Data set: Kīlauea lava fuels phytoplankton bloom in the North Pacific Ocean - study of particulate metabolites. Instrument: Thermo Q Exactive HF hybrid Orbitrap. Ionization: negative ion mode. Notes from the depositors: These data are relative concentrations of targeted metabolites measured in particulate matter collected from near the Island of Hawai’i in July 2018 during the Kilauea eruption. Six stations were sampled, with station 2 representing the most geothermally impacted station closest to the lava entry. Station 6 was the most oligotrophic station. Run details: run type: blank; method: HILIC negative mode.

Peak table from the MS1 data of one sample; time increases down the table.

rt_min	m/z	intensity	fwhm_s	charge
0.91	265.1482	9.1e4	15	-
0.95	60.9740	1.2e5	37	-
0.96	60.9672	2.9e5	24	-
0.96	79.9562	1.1e5	41	-
0.96	164.0347	1.0e5	60	-
0.99	87.0076	7.2e4	27	-
0.99	112.9846	7.1e4	13	-
0.99	115.0391	6.5e4	23	-
1.01	60.9566	1.9e5	21	-
1.01	82.0399	1.6e5	5	-
1.01	167.0534	5.6e4	7	-
1.03	281.2490	8.3e4	33	-
1.03	212.8726	7.3e4	15	-
1.06	211.2817	9.3e4	23	-
1.07	61.0271	1.9e5	12	-
1.09	280.2649	1.1e5	61	-
1.11	107.0492	5.7e4	8	-
1.12	109.0397	3.0e5	4	-
1.12	82.0399	1.3e5	8	-
1.12	125.8990	6.8e4	17	-
1.16	129.0911	8.5e4	24	-
1.16	151.0393	6.0e4	7	-
1.17	61.0100	1.3e5	10	-
1.17	60.9751	9.6e4	9	-
1.20	227.7957	1.2e5	20	-
1.20	562.8745	9.1e4	19	-
1.20	411.0905	6.9e4	9	-
1.24	235.9538	1.1e5	36	-
1.25	74.9924	9.3e4	12	-
1.27	194.9396	1.3e5	58	-
1.27	156.9432	6.7e4	13	-
1.30	273.0767	9.7e4	31	-
1.30	117.0910	7.8e4	29	-
1.30	135.0290	5.8e4	12	-
1.32	143.9149	8.4e4	5	-
1.32	426.8389	7.4e4	9	-
1.37	61.0038	1.4e5	65	-
1.37	156.9958	9.2e4	8	-
1.37	174.9542	8.4e4	29	-
1.38	107.0492	6.6e4	12	-
1.38	134.9723	5.4e4	9	-
1.40	162.8928	8.8e4	13	-
1.41	366.0357	1.0e5	33	-
1.43	214.0803	2.7e5	31	-
1.43	249.9704	2.3e5	98	-
1.46	562.8747	8.4e4	14	-
1.46	208.9343	7.2e4	15	-
1.48	60.9672	3.2e5	9	-
1.48	307.1954	1.8e5	11	-
1.48	60.9743	1.2e5	9	-
1.48	337.2062	1.2e5	11	-
1.48	346.8725	7.2e4	13	-
1.48	239.1131	6.6e4	9	-
1.49	297.1534	2.8e5	8	-
1.49	339.2004	2.5e5	6	-
1.49	317.1399	1.7e5	6	-
1.49	338.9100	9.5e4	10	-
1.49	351.2217	9.1e4	12	-
1.49	96.9838	7.6e4	31	-
1.49	381.2322	6.8e4	4	-
1.51	339.1644	2.4e5	4	-
1.51	61.0095	1.2e5	23	-
1.51	227.7901	1.2e5	30	-
1.53	279.1277	2.8e5	5	-
1.53	103.0390	2.4e5	103	-
1.53	325.1484	2.3e5	6	-
1.53	311.1329	9.6e4	4	-
1.53	148.1124	7.6e4	11	-
1.53	146.0240	5.1e4	7	-
1.54	165.0403	8.2e4	7	-
1.56	277.1449	1.8e5	11	-
1.56	251.0962	1.7e5	4	-
1.56	447.1358	1.2e5	6	-
1.56	305.0824	8.4e4	10	-
1.57	60.9570	1.6e5	9	-
1.57	279.1616	1.4e5	8	-
1.57	125.8990	9.3e4	24	-
1.57	269.2492	8.5e4	14	-
1.57	428.8375	8.0e4	28	-
1.57	426.8387	7.6e4	11	-
1.57	212.8726	7.5e4	6	-
1.59	227.2016	2.7e5	11	-
1.59	233.1545	9.8e4	18	-
1.61	309.1719	2.0e5	8	-
1.61	281.2489	7.6e4	17	-
1.62	236.1055	2.6e5	5	-
1.62	171.1021	7.2e4	8	-
1.64	221.1545	1.7e5	9	-
1.64	473.2835	1.1e5	50	-
1.64	60.9737	9.2e4	7	-
1.64	229.1443	8.9e4	8	-
1.65	61.0273	1.7e5	6	-
1.65	201.1493	9.6e4	12	-
1.65	124.9905	6.9e4	10	-
1.67	163.0610	1.8e5	7	-
1.69	162.9817	1.6e5	3	-
1.69	401.0886	1.1e5	5	-
1.69	313.2392	9.7e4	6	-
1.69	155.9462	9.3e4	58	-
1.70	187.1336	1.0e5	7	-
1.70	315.2548	8.6e4	4	-
1.70	238.1088	7.4e4	11	-
1.70	273.0766	6.4e4	9	-
1.72	253.1450	2.2e5	5	-
1.72	209.1545	2.0e5	6	-
1.72	98.0236	1.0e5	44	-
1.72	164.0348	7.6e4	6	-
1.72	196.9032	6.8e4	36	-
1.72	167.0534	6.8e4	10	-
1.72	226.1085	5.2e4	8	-
1.73	112.9982	1.1e5	26	-
1.73	327.2181	7.2e4	7	-
1.75	285.2078	2.6e5	8	-
1.75	106.9627	1.6e5	4	-
1.75	209.0948	1.6e5	4	-
1.75	243.1967	1.3e5	5	-
1.75	84.0079	1.2e5	66	-
1.75	82.0399	1.2e5	11	-
1.75	366.0358	1.0e5	27	-
1.77	173.1178	2.2e5	6	-
1.77	82.9530	7.4e4	30	-
1.78	213.1495	1.5e5	10	-
1.78	229.1807	1.0e5	7	-
1.78	346.8719	6.1e4	11	-
1.80	83.0239	2.8e5	7	-
1.80	89.0417	2.4e5	6	-
1.80	241.1446	1.4e5	5	-
1.80	60.9475	1.4e5	10	-
1.80	256.0863	1.2e5	40	-
1.80	78.9657	1.1e5	162	-
1.80	60.9797	9.3e4	26	-
1.80	89.0233	9.0e4	25	-
1.80	132.8670	5.9e4	11	-
1.82	177.0916	2.3e5	6	-
1.82	199.1336	1.8e5	7	-
1.82	311.1694	1.1e5	17	-
1.82	305.0824	1.1e5	8	-
1.82	212.8725	8.7e4	12	-
1.82	117.0911	8.3e4	23	-
1.83	60.9673	3.1e5	6	-
1.83	329.2340	1.2e5	15	-
1.83	208.9342	6.9e4	14	-
1.85	287.2232	1.2e5	11	-
1.85	174.9542	9.7e4	17	-
1.85	96.9838	8.4e4	18	-
1.85	72.9919	8.3e4	10	-
1.88	159.1020	1.2e5	8	-
1.88	107.0492	6.5e4	11	-
1.90	213.0226	2.6e5	5	-
1.90	215.1652	2.1e5	5	-
1.90	239.1131	6.2e4	13	-
1.93	99.9247	2.5e5	35	-
1.93	562.8746	9.3e4	17	-
1.94	325.1865	1.6e5	8	-
1.94	227.7804	9.1e4	10	-
1.96	185.1179	1.5e5	7	-
1.96	61.0094	1.0e5	25	-
1.96	238.1088	9.3e4	19	-
1.96	151.0393	8.6e4	10	-
1.97	165.0187	8.4e4	7	-
1.99	158.9111	2.9e5	6	-
1.99	160.9108	2.7e5	6	-
1.99	178.8428	2.4e5	5	-
1.99	222.7913	1.3e5	8	-
1.99	98.0237	8.3e4	6	-
1.99	346.8728	7.1e4	6	-
2.01	129.0912	3.2e5	6	-
2.01	61.0269	2.1e5	27	-
2.01	201.1494	1.8e5	6	-
2.01	180.8396	1.5e5	7	-
2.01	235.1214	1.1e5	27	-
2.02	83.0239	3.2e5	4	-
2.02	178.8393	1.4e5	5	-
2.02	355.0986	1.1e5	17	-
2.02	184.0974	8.0e4	5	-
2.02	183.1022	7.0e4	8	-
2.02	383.8816	5.7e4	5	-
2.04	236.8706	6.9e4	7	-
2.05	146.0239	5.6e4	13	-
2.07	171.1021	2.9e5	17	-
2.07	213.9637	1.9e5	5	-
2.07	145.0862	1.5e5	8	-
2.07	265.1483	9.7e4	6	-
2.07	117.0184	8.4e4	8	-
2.07	428.8370	8.1e4	8	-
2.07	242.8733	7.8e4	8	-
2.08	60.9571	1.8e5	12	-
2.08	112.9845	1.2e5	16	-
2.08	273.0766	6.9e4	7	-
2.10	60.9567	2.1e5	35	-
2.10	473.2838	1.1e5	5	-
2.12	451.3302	1.8e5	6	-
2.12	426.8392	8.4e4	9	-
2.12	112.9981	8.3e4	9	-
2.13	514.3253	2.1e5	4	-
2.13	281.2490	9.6e4	27	-
2.15	135.0291	5.1e4	12	-
2.16	317.0916	1.4e5	4	-
2.16	346.8723	9.3e4	5	-
2.18	154.0866	2.1e5	12	-
2.18	187.1336	1.6e5	6	-
2.18	411.0904	9.5e4	13	-
2.18	250.1453	9.4e4	43	-
2.19	60.9475	2.1e5	28	-
2.21	72.9920	1.1e5	31	-
2.21	79.9562	1.0e5	63	-
2.21	311.1692	1.0e5	14	-
2.21	129.0548	1.0e5	9	-
2.21	562.8747	9.9e4	23	-
2.21	170.0817	8.5e4	19	-
2.21	239.1132	5.2e4	8	-
2.22	171.0116	3.2e5	4	-
2.22	93.0003	2.6e5	4	-
2.22	199.0973	1.5e5	7	-
2.22	183.1022	1.5e5	6	-
2.22	199.1700	1.2e5	14	-
2.22	107.0492	9.8e4	7	-
2.22	149.0601	9.4e4	6	-
2.24	157.0863	3.0e5	9	-
2.24	360.2399	2.2e5	4	-
2.24	243.1240	1.2e5	4	-
2.24	265.1578	7.4e4	5	-
2.26	135.0443	2.4e5	3	-
2.26	256.1558	2.0e5	4	-
2.26	143.0706	1.4e5	10	-
2.26	201.0766	1.3e5	4	-
2.26	171.0660	1.1e5	9	-
2.26	151.0393	1.1e5	11	-
2.26	187.0970	9.1e4	5	-
2.26	101.0233	7.6e4	11	-
2.26	229.1445	7.0e4	7	-
2.27	204.1239	2.4e5	4	-
2.29	96.9590	2.7e5	14	-
2.30	90.9702	3.2e5	26	-
2.30	234.8722	1.8e5	14	-
2.30	242.8733	1.7e5	6	-
2.30	239.8713	1.4e5	16	-
2.30	236.8707	1.3e5	9	-
2.30	226.1085	1.3e5	10	-
2.30	98.0237	1.2e5	21	-
2.30	162.8927	9.0e4	11	-
2.32	237.8714	2.6e5	12	-
2.32	139.0062	2.1e5	13	-
2.32	124.9905	7.3e4	9	-
2.33	107.0353	3.0e5	8	-
2.33	132.0559	1.5e5	10	-
2.35	169.0977	3.0e5	40	-
2.35	238.8701	2.2e5	13	-
2.35	61.0359	1.6e5	18	-
2.35	74.9926	1.3e5	22	-
2.37	157.0151	2.8e5	28	-
2.37	169.0081	2.4e5	17	-
2.37	209.0453	2.2e5	8	-
2.37	158.0076	2.1e5	34	-
2.37	98.9480	1.4e5	4	-
2.37	346.8724	1.1e5	24	-
2.37	473.2833	9.7e4	28	-
2.37	107.0492	8.3e4	7	-
2.38	125.8991	1.3e5	25	-
2.38	61.0090	9.4e4	19	-
2.38	157.0117	7.5e4	7	-
2.40	117.0911	1.0e5	7	-
2.40	212.1320	8.8e4	12	-
2.40	96.0080	8.1e4	12	-
2.41	204.1244	8.3e4	6	-
2.41	154.0866	6.8e4	7	-
2.43	256.0863	1.4e5	57	-
2.43	60.9746	9.1e4	23	-
2.44	112.9846	7.1e4	23	-
2.47	155.9462	1.1e5	36	-
2.47	348.8701	8.7e4	11	-
2.49	243.1601	8.7e4	14	-
2.51	174.9541	1.2e5	21	-
2.51	102.0550	1.1e5	85	-
2.51	280.2651	8.9e4	18	-
2.52	249.0230	1.8e5	4	-
2.52	60.9795	1.1e5	19	-
2.52	357.0624	6.9e4	20	-
2.54	60.9474	1.4e5	6	-
2.54	89.0233	1.1e5	24	-
2.54	311.1692	6.7e4	8	-
2.54	148.1124	6.3e4	18	-
2.55	61.0269	2.0e5	25	-
2.59	60.9672	3.2e5	14	-
2.59	60.9572	1.2e5	7	-
2.59	96.9838	9.4e4	36	-
2.59	226.1086	5.2e4	9	-
2.60	164.0347	1.2e5	76	-
2.60	134.8937	1.0e5	92	-
2.60	192.9110	9.2e4	41	-
2.62	61.0267	1.6e5	7	-
2.63	162.9023	9.3e4	7	-
2.63	127.8964	5.1e4	10	-
2.65	61.0092	1.3e5	35	-
2.65	129.0547	8.5e4	12	-
2.66	211.2817	9.4e4	11	-
2.66	212.8726	9.3e4	25	-
2.66	292.8920	5.7e4	7	-
2.66	206.1630	5.3e4	4	-
2.68	227.7813	1.2e5	22	-
2.69	281.2490	9.2e4	19	-
2.73	156.9430	1.1e5	40	-
2.73	82.9530	9.7e4	37	-
2.74	135.0290	9.4e4	38	-
2.76	60.9571	1.5e5	7	-
2.76	237.8715	7.3e4	11	-
2.76	135.0349	6.1e4	6	-
2.77	72.9920	8.9e4	27	-
2.79	109.0397	2.2e5	7	-
2.79	82.0400	1.3e5	7	-
2.79	115.0391	1.0e5	14	-
2.79	112.9982	7.8e4	19	-
2.79	151.0393	6.2e4	10	-
2.80	95.0240	8.5e4	11	-
2.82	60.9475	1.8e5	8	-
2.82	61.0359	1.5e5	11	-
2.82	125.8991	1.3e5	31	-
2.82	154.9979	1.1e5	7	-
2.83	61.0270	1.9e5	15	-
2.87	239.1132	5.6e4	10	-
2.88	60.9672	2.9e5	10	-
2.88	265.1485	1.1e5	15	-
2.88	143.9148	7.5e4	42	-
2.90	186.1132	2.8e5	35	-
2.90	129.0912	8.4e4	38	-
2.90	156.9958	6.5e4	15	-
2.90	212.8727	6.1e4	6	-
2.91	121.0285	2.6e5	47	-
2.91	233.1546	1.2e5	86	-
2.93	227.7779	1.4e5	56	-
2.94	184.0070	9.4e4	10	-
2.96	61.0270	1.9e5	21	-
2.98	109.0398	1.7e5	8	-
2.98	235.9537	7.9e4	14	-
2.98	117.0184	4.6e4	7	-
2.99	229.0389	9.4e4	21	-
3.01	227.2015	1.4e5	136	-
3.01	60.9474	1.3e5	9	-
3.01	348.8701	6.9e4	20	-
3.02	426.8394	1.8e5	21	-
3.02	84.0079	1.3e5	44	-
3.02	98.9548	1.3e5	11	-
3.02	428.8375	1.2e5	19	-
3.02	132.8670	7.8e4	22	-
3.04	214.8327	8.4e4	9	-
3.04	212.8347	7.0e4	6	-
3.04	117.0911	6.7e4	11	-
3.04	129.0548	5.7e4	12	-
3.05	79.9562	1.3e5	18	-
3.07	203.8688	1.2e5	10	-
3.07	346.8724	1.1e5	86	-
3.07	298.9573	7.8e4	5	-
3.07	127.8965	7.7e4	7	-
3.08	126.9863	1.7e5	11	-
3.08	336.0802	1.6e5	9	-
3.08	205.8671	1.2e5	19	-
3.08	60.9794	1.0e5	17	-
3.10	135.0291	6.3e4	12	-
3.12	281.2492	5.6e4	7	-
3.13	148.1125	9.1e4	10	-
3.15	60.9672	2.9e5	17	-
3.15	311.1696	9.2e4	9	-
3.15	184.0071	8.6e4	8	-
3.16	91.0290	7.6e4	14	-
3.16	155.9462	7.6e4	25	-
3.16	128.0344	5.8e4	7	-
3.18	140.0096	2.4e5	18	-
3.18	61.0361	1.3e5	7	-
3.19	250.1452	1.0e5	43	-
3.21	338.9102	1.0e5	41	-
3.22	112.9982	7.1e4	7	-
3.24	325.1848	9.5e4	26	-
3.24	312.1714	6.3e4	7	-
3.26	102.0550	1.2e5	29	-
3.26	120.0557	1.2e5	11	-
3.26	107.0491	8.6e4	13	-
3.26	273.0770	6.4e4	9	-
3.27	82.9530	8.8e4	12	-
3.29	238.1088	8.6e4	8	-
3.32	129.0911	8.5e4	26	-
3.33	61.0270	1.9e5	14	-
3.33	96.9837	7.9e4	14	-
3.35	212.8726	7.2e4	22	-
3.35	129.0547	6.9e4	11	-
3.36	377.1428	2.0e5	74	-
3.36	156.9430	7.4e4	15	-
3.40	60.9568	2.0e5	17	-
3.40	60.9475	1.8e5	17	-
3.40	101.0233	5.0e4	10	-
3.44	338.9100	8.9e4	14	-
3.44	426.8392	7.7e4	12	-
3.46	227.7757	1.1e5	27	-
3.46	74.9926	1.1e5	22	-
3.46	235.9538	8.8e4	23	-
3.50	61.0271	2.2e5	13	-
3.52	61.0359	1.4e5	17	-
3.52	60.9800	1.0e5	6	-
3.52	281.2491	8.9e4	9	-
3.52	311.1692	8.0e4	15	-
3.52	124.9905	6.0e4	24	-
